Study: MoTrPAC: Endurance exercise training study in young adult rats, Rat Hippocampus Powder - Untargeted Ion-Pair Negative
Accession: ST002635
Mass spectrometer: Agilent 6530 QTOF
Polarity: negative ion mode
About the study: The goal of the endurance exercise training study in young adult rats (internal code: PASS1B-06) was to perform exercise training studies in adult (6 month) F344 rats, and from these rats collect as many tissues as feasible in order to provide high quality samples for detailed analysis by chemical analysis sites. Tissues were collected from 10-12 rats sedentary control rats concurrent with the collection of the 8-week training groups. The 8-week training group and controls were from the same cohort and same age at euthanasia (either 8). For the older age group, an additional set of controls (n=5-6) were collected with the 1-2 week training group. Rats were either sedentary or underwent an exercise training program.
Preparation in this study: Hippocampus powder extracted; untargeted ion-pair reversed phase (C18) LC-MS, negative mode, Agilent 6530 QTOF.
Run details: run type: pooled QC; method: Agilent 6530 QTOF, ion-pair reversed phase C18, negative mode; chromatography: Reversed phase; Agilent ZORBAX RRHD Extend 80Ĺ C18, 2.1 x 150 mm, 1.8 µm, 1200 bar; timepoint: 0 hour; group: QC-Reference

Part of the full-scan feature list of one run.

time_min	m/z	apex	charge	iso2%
13.70	359.184	1.7e3	-	-
13.70	883.057	1.7e3	-	-
13.70	749.050	1.6e3	-	-
13.70	873.053	1.6e3	-	-
13.70	689.030	1.6e3	-	-
13.70	836.053	1.5e3	-	-
13.70	935.069	1.4e3	-	-
13.70	444.162	1.4e3	-	-
13.70	954.046	1.3e3	-	-
13.70	698.042	1.3e3	-	-
13.70	635.020	1.3e3	-	-
13.70	780.061	1.2e3	-	-
13.70	931.070	1.1e3	-	-
13.70	894.080	1.1e3	-	-
13.70	644.039	1.1e3	-	-
13.70	914.082	8.2e2	-	-
13.70	987.062	8.1e2	-	-
13.70	607.019	7.4e2	-	-
13.72	775.040	2.4e3	-	-
13.72	817.046	2.0e3	-	-
13.72	813.054	1.9e3	-	-
13.72	707.034	1.8e3	-	-
13.72	795.043	1.8e3	-	-
13.72	874.063	1.8e3	-	-
13.72	859.052	1.7e3	-	-
13.72	739.043	1.6e3	-	-
13.72	784.052	1.6e3	-	-
13.72	806.058	1.5e3	-	-
13.72	764.052	1.4e3	-	-
13.72	724.043	1.4e3	-	-
13.72	772.051	1.4e3	-	-
13.72	663.031	1.4e3	-	-
13.72	846.047	1.3e3	-	-
13.72	885.069	1.3e3	-	-
13.72	798.047	1.3e3	-	-
13.72	647.027	1.2e3	-	-
13.72	734.048	1.2e3	-	-
13.72	599.004	1.1e3	-	-
13.72	892.060	9.3e2	-	-
13.72	668.021	8.5e2	-	-
13.73	807.046	2.2e3	-	-
13.73	827.044	2.2e3	-	-
13.73	701.030	2.1e3	-	-
13.73	695.035	2.0e3	-	-
13.73	777.045	2.0e3	-	-
13.73	755.045	2.0e3	1	102
13.73	869.061	1.9e3	-	-
13.73	231.944	1.9e3	-	-
13.73	865.057	1.9e3	-	-
13.73	277.181	1.9e3	-	-
13.73	843.052	1.8e3	-	-
13.73	774.048	1.8e3	-	-
13.73	693.041	1.7e3	-	-
13.73	881.062	1.6e3	-	-
13.73	770.054	1.4e3	-	-
13.73	840.047	1.4e3	-	-
13.73	897.043	1.3e3	-	-
13.73	896.067	1.3e3	-	-
13.73	637.019	1.3e3	-	-
13.73	660.049	9.9e2	-	-
13.73	894.058	9.6e2	-	-
13.73	930.066	9.4e2	-	-
13.73	965.057	9.3e2	-	-
13.75	747.043	2.3e3	-	-
13.75	839.059	2.2e3	-	-
13.75	782.481	2.0e3	1	-
13.75	802.051	1.5e3	-	-
13.75	919.043	1.5e3	-	-
13.75	726.042	1.4e3	-	-
13.75	830.067	1.3e3	-	-
13.75	744.041	1.2e3	-	-
13.75	832.591	1.2e3	-	-
13.75	684.027	1.0e3	-	-
13.77	796.497	2.4e3	1	-
13.77	835.570	2.2e3	-	-
13.77	847.054	1.9e3	1	-
13.77	776.044	1.6e3	-	-
13.77	822.042	1.5e3	-	-
13.77	703.366	1.5e3	-	-
13.77	846.061	1.3e3	-	-
13.77	898.070	1.2e3	-	-
13.77	996.662	1.2e3	-	-
13.77	793.521	1.2e3	-	-
13.77	645.011	1.1e3	-	-
13.77	890.067	9.9e2	-	-
13.77	636.015	9.0e2	-	-
13.78	771.044	2.2e3	-	-
13.78	823.051	2.1e3	1	-
13.78	762.041	1.9e3	-	-
13.78	567.390	1.8e3	-	-
13.78	864.068	1.8e3	-	-
13.78	800.043	1.8e3	-	-
13.78	804.528	1.7e3	-	-
13.78	793.054	1.7e3	-	-
13.78	735.032	1.6e3	-	-
13.78	717.039	1.6e3	-	-
13.78	826.037	1.6e3	-	-
13.78	839.046	1.4e3	-	-
13.78	880.070	1.4e3	-	-
13.78	706.053	1.3e3	-	-
13.78	780.055	1.2e3	-	-
13.78	657.036	1.2e3	-	-
13.78	842.047	1.1e3	-	-
13.78	895.055	1.1e3	-	-
13.78	964.073	1.0e3	-	-
13.78	872.073	1.0e3	-	-
13.78	904.060	9.6e2	-	-
13.78	926.067	8.4e2	-	-
13.78	631.020	7.5e2	-	-
13.78	1009.072	7.4e2	-	-
13.80	796.053	1.7e3	-	-
13.80	742.045	1.6e3	-	-
13.80	683.023	1.5e3	-	-
13.80	653.021	1.5e3	-	-
13.80	813.042	1.5e3	-	-
13.80	826.051	1.4e3	-	-
13.80	812.048	1.4e3	-	-
13.80	804.052	1.4e3	-	-
13.80	694.039	1.3e3	-	-
13.80	679.026	1.3e3	-	-
13.80	874.078	1.1e3	-	-
13.80	878.061	1.1e3	-	-
13.80	893.074	9.9e2	-	-
13.80	596.005	9.3e2	-	-
13.82	719.023	2.1e3	1	-
13.82	711.029	1.7e3	-	-
13.82	834.054	1.6e3	-	-
13.82	822.057	1.6e3	-	-
13.82	799.043	1.5e3	-	-
13.82	788.048	1.4e3	-	-
13.82	852.068	1.4e3	-	-
13.82	693.024	1.4e3	-	-
13.82	730.050	1.4e3	-	-
13.82	802.038	1.3e3	-	-
13.82	908.054	1.2e3	-	-
13.82	794.045	1.1e3	-	-
13.82	967.060	1.1e3	-	-
13.82	920.060	1.0e3	-	-
13.82	904.076	1.0e3	-	-
13.82	670.033	7.2e2	-	-
13.83	733.030	2.1e3	-	-
13.83	496.308	1.9e3	-	-
13.83	729.033	1.6e3	-	-
13.83	854.057	1.6e3	-	-
13.83	827.053	1.6e3	-	-
13.83	743.027	1.5e3	-	-
13.83	755.033	1.5e3	-	-
13.83	781.039	1.4e3	-	-
13.83	885.052	1.4e3	-	-
13.83	782.057	1.4e3	-	-
13.83	792.051	1.4e3	-	-
13.83	766.052	1.3e3	-	-
13.83	752.037	1.3e3	-	-
13.83	770.045	1.2e3	-	-
13.83	796.042	1.2e3	-	-
13.83	917.053	1.2e3	-	-
13.83	873.059	1.1e3	-	-
13.83	888.082	9.7e2	-	-
13.83	892.075	9.5e2	-	-
13.83	947.071	9.3e2	-	-
13.83	932.068	8.7e2	-	-
13.85	820.058	1.6e3	-	-
13.85	754.062	1.5e3	-	-
13.85	828.047	1.4e3	-	-
13.85	703.029	1.4e3	-	-
13.85	847.039	1.4e3	-	-
13.85	850.061	1.4e3	-	-
13.85	708.039	1.1e3	-	-
13.85	955.066	1.0e3	-	-
13.85	647.015	9.5e2	-	-
13.85	716.033	8.9e2	-	-
13.85	1021.051	7.5e2	-	-
13.87	765.031	1.4e3	-	-
13.87	514.362	1.3e3	-	-
13.87	842.058	1.3e3	-	-
13.87	816.051	1.2e3	-	-
13.87	468.286	1.2e3	-	-
13.87	927.047	1.2e3	-	-
13.87	685.016	1.1e3	-	-
13.87	993.045	1.0e3	-	-
13.87	675.021	9.8e2	-	-
13.87	923.058	9.2e2	-	-
13.87	287.122	9.0e2	-	-
13.87	115.921	8.4e2	-	-
13.87	945.065	7.9e2	-	-
13.88	407.279	1.7e3	-	-
13.88	859.060	1.4e3	-	-
13.88	860.052	1.2e3	-	-
13.88	655.015	1.1e3	-	-
13.88	730.036	9.2e2	-	-
13.90	831.052	1.3e3	-	-
13.90	739.027	1.3e3	-	-
13.90	748.029	1.3e3	-	-
13.90	805.054	1.3e3	-	-
13.90	811.056	1.2e3	-	-
13.90	1037.052	1.1e3	-	-
13.90	866.078	9.9e2	-	-
13.90	910.072	9.0e2	-	-
13.90	661.014	8.3e2	-	-
13.92	872.056	1.5e3	-	-
13.92	426.261	1.4e3	-	-
13.92	838.059	1.3e3	-	-
13.92	832.076	1.0e3	-	-
13.92	884.063	9.5e2	-	-
13.92	957.049	9.4e2	-	-
13.92	746.052	9.3e2	-	-
13.92	921.047	8.7e2	-	-
13.92	682.029	7.2e2	-	-
13.93	498.291	1.8e3	-	-
13.93	775.048	1.3e3	-	-
13.93	902.063	1.1e3	-	-
13.93	835.064	1.0e3	-	-
13.93	821.038	1.0e3	-	-
13.93	828.063	1.0e3	-	-
13.93	935.049	9.9e2	-	-
13.93	717.010	9.7e2	-	-
13.93	1183.045	9.2e2	-	-
13.95	760.047	1.4e3	-	-
13.95	826.035	1.4e3	-	-
13.95	888.068	1.2e3	-	-
13.95	894.066	1.0e3	-	-
13.95	979.045	9.7e2	-	-
13.95	399.322	8.6e2	-	-
13.95	787.039	8.5e2	-	-
13.95	946.075	8.5e2	-	-
13.95	924.073	8.4e2	-	-
13.95	995.055	8.0e2	-	-
13.97	411.251	2.6e3	-	-
13.97	679.017	1.5e3	-	-
13.97	799.045	1.2e3	-	-
13.97	1061.041	1.1e3	-	-
13.97	474.223	1.0e3	-	-
13.97	997.048	1.0e3	-	-
13.97	1065.054	9.4e2	-	-
13.98	1111.064	1.2e3	-	-
13.98	916.056	1.2e3	-	-
13.98	855.053	1.1e3	-	-
13.98	1029.055	1.1e3	-	-
13.98	813.024	9.6e2	-	-
13.98	1015.027	9.2e2	-	-
13.98	546.263	8.9e2	-	-
13.98	408.276	8.0e2	-	-
13.98	945.033	8.0e2	-	-
13.98	930.066	7.6e2	-	-
14.00	539.285	1.4e3	-	-
14.00	401.338	1.3e3	-	-
14.00	1087.053	1.2e3	-	-
14.00	1079.052	1.1e3	-	-
14.00	407.271	1.1e3	-	-
14.00	975.045	1.1e3	-	-
14.00	760.031	9.9e2	-	-
14.00	1011.031	9.5e2	-	-
14.00	1009.054	8.9e2	-	-
14.00	985.068	8.6e2	-	-
14.00	933.045	8.1e2	-	-
14.00	972.072	8.0e2	-	-
14.00	923.028	8.0e2	-	-
14.00	851.051	7.8e2	-	-
14.02	1094.061	1.4e3	-	-
14.02	834.044	1.3e3	-	-
14.02	974.061	1.1e3	-	-
14.02	824.042	1.1e3	-	-
14.02	1121.052	1.0e3	-	-
14.02	1053.051	1.0e3	-	-
14.02	1128.077	1.0e3	-	-
14.02	822.054	1.0e3	-	-
14.02	1019.045	9.9e2	-	-
14.02	973.036	9.6e2	-	-
14.02	1056.052	9.4e2	-	-
14.02	1000.071	9.2e2	-	-
14.02	876.058	8.3e2	-	-
14.02	1170.054	8.1e2	-	-
14.02	882.052	8.0e2	-	-
14.03	472.260	2.0e3	-	-
14.03	1071.048	1.5e3	-	-
14.03	1113.056	1.3e3	-	-
14.03	1143.063	1.3e3	-	-
14.03	995.034	1.2e3	-	-
14.03	954.051	1.0e3	-	-
14.03	494.295	9.9e2	-	-
14.03	812.022	9.4e2	-	-
14.03	1082.070	8.1e2	-	-
14.03	910.054	7.8e2	-	-
14.03	681.014	7.4e2	-	-
14.05	1141.050	1.4e3	-	-
14.05	1197.053	1.3e3	-	-
14.05	1043.036	1.2e3	-	-
14.05	1031.055	1.2e3	-	-
14.05	1085.058	1.1e3	-	-
14.05	595.995	1.1e3	-	-
14.05	512.307	1.1e3	-	-
14.05	528.473	1.0e3	-	-
14.05	947.055	8.4e2	-	-
14.05	1002.058	7.5e2	-	-
14.07	391.290	2.0e3	-	-
14.07	1039.034	1.5e3	1	-
14.07	997.037	1.0e3	-	-
14.07	783.079	8.8e2	-	-
14.07	751.021	8.6e2	-	-
14.07	800.031	7.8e2	-	-
14.07	921.036	7.6e2	-	-
14.08	1125.051	1.7e3	-	-
14.08	967.046	1.3e3	-	-
14.08	1116.058	1.2e3	-	-
14.08	1094.071	1.1e3	-	-
14.08	1063.049	1.1e3	-	-
14.08	965.039	1.0e3	-	-
14.08	1084.050	9.5e2	-	-
14.08	951.031	9.5e2	-	-
14.08	1156.072	8.5e2	-	-
14.08	922.063	7.9e2	-	-
14.08	881.031	7.4e2	-	-
14.10	953.045	2.3e3	-	-
14.10	1033.038	1.7e3	-	-
14.10	1105.051	1.5e3	-	-
14.10	1118.066	1.2e3	-	-
14.10	1027.046	1.2e3	-	-
14.10	1102.068	1.1e3	-	-
14.10	937.044	9.4e2	-	-
14.10	900.054	9.3e2	-	-
14.10	994.058	9.2e2	-	-
14.10	929.019	7.9e2	-	-
14.10	878.043	7.5e2	-	-
14.10	906.060	7.3e2	-	-
14.12	1159.056	1.9e3	-	-
14.12	1137.057	1.8e3	-	-
14.12	1189.058	1.7e3	-	-
14.12	1049.044	1.5e3	-	-
14.12	1130.073	1.4e3	-	-
14.12	1070.062	1.4e3	-	-
14.12	987.038	1.4e3	-	-
14.12	1010.045	1.3e3	1	-
14.12	959.031	1.3e3	-	-
14.12	1170.068	1.3e3	-	-
14.12	1132.064	1.3e3	-	-
14.12	1057.058	1.3e3	-	-
14.12	1176.072	1.2e3	-	-
14.12	1174.061	1.1e3	-	-
14.12	1052.042	1.1e3	-	-
14.12	1060.059	9.7e2	-	-
14.12	935.042	9.7e2	-	-
14.12	112.986	9.0e2	-	-
14.13	1187.047	1.7e3	-	-
14.13	1093.044	1.7e3	-	-
14.13	1081.043	1.5e3	-	-
14.13	1083.049	1.5e3	-	-
14.13	1061.054	1.4e3	-	-
14.13	1066.040	1.3e3	-	-
14.13	919.027	1.2e3	-	-
14.13	1029.044	1.1e3	-	-
14.13	967.016	1.0e3	-	-
14.13	970.051	9.9e2	-	-
14.13	897.011	8.3e2	-	-
14.13	551.030	7.9e2	-	-
14.13	944.055	7.7e2	-	-
14.13	852.044	7.5e2	-	-
14.15	389.308	2.4e3	-	-
14.15	1161.052	2.0e3	-	-
14.15	1107.044	1.7e3	-	-
14.15	1063.035	1.7e3	-	-
14.15	1143.049	1.7e3	-	-
14.15	1097.049	1.6e3	1	-
14.15	1180.063	1.4e3	-	-
14.15	940.015	1.3e3	-	-
14.15	472.003	1.2e3	-	-
14.15	1045.045	1.2e3	1	-
14.15	1021.034	1.2e3	-	-
14.15	968.053	1.2e3	-	-
14.15	1086.059	1.1e3	-	-
14.15	143.991	1.1e3	-	-
14.15	979.031	1.0e3	-	-
14.15	898.046	9.0e2	-	-
14.15	977.029	8.5e2	-	-
14.15	926.040	8.5e2	-	-
14.15	554.007	7.6e2	-	-
14.15	918.053	7.6e2	-	-
14.17	1121.052	2.0e3	-	-
14.17	1127.058	1.8e3	-	-
14.17	1117.051	1.8e3	-	-
14.17	1095.046	1.8e3	-	-
14.17	1103.048	1.7e3	-	-
14.17	1145.052	1.7e3	-	-
14.17	1066.061	1.6e3	-	-
14.17	1182.066	1.5e3	-	-
14.17	999.050	1.4e3	-	-
14.17	1073.045	1.4e3	-	-
14.17	1136.068	1.4e3	-	-
14.17	1024.058	1.3e3	-	-
14.17	1023.041	1.3e3	-	-
14.17	1088.058	1.3e3	-	-
14.17	1016.053	1.2e3	-	-
14.17	955.045	1.2e3	-	-
14.17	574.304	1.2e3	-	-
14.17	1080.056	1.1e3	-	-
14.17	469.283	1.1e3	-	-
14.17	390.311	1.1e3	-	-
14.17	407.264	1.0e3	-	-
14.17	948.032	1.0e3	-	-
14.17	494.330	9.9e2	-	-
14.17	1008.057	9.6e2	-	-
